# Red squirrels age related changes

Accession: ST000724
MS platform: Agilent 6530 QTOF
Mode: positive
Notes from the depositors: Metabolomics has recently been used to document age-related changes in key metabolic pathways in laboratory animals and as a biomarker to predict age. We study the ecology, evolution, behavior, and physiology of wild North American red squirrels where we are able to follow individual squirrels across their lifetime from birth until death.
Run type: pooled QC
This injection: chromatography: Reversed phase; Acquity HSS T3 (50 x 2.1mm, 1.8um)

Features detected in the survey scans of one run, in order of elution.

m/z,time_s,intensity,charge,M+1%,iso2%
257.101,364,3.2e3,-,-,-
283.176,367,7.1e3,1,18,-
300.203,367,3.5e3,1,20,-
279.092,369,4.3e3,1,17,-
126.977,377,4.1e3,-,-,-
260.185,383,3.5e3,-,-,-
159.001,383,2.4e3,-,-,-
165.089,383,2.7e3,-,-,-
137.061,386,2.5e3,-,-,-
203.139,386,4.4e3,-,-,-
233.093,387,9.7e3,1,15,-
255.075,387,4.4e3,-,-,-
114.128,390,1.2e4,1,9,-
380.172,390,2.4e3,1,25,-
385.129,390,3.9e3,1,18,-
171.099,392,9.0e3,1,11,-
126.978,392,4.2e3,-,-,-
209.081,393,3.8e3,-,-,-
388.220,394,2.6e3,2,50,-
167.069,395,3.3e3,-,-,-
233.093,396,5.8e3,1,16,-
273.086,396,5.4e3,-,-,-
116.029,397,3.4e3,-,-,-
158.042,397,2.6e3,-,-,-
134.040,397,2.5e3,-,-,-
107.049,400,8.7e3,1,9,-
149.059,400,4.7e3,1,19,-
189.053,400,8.3e3,-,-,-
131.050,400,3.1e3,-,-,-
118.087,402,3.7e3,-,-,-
369.131,404,5.2e3,1,24,-
171.100,404,4.7e3,1,13,-
364.176,404,3.3e3,-,-,-
329.138,405,3.4e3,-,-,-
139.112,407,8.4e3,1,15,-
446.230,409,6.3e3,1,27,-
300.200,411,2.8e3,-,-,-
216.065,413,3.0e3,-,-,-
183.063,414,7.2e3,-,-,-
143.069,414,2.8e3,-,-,-
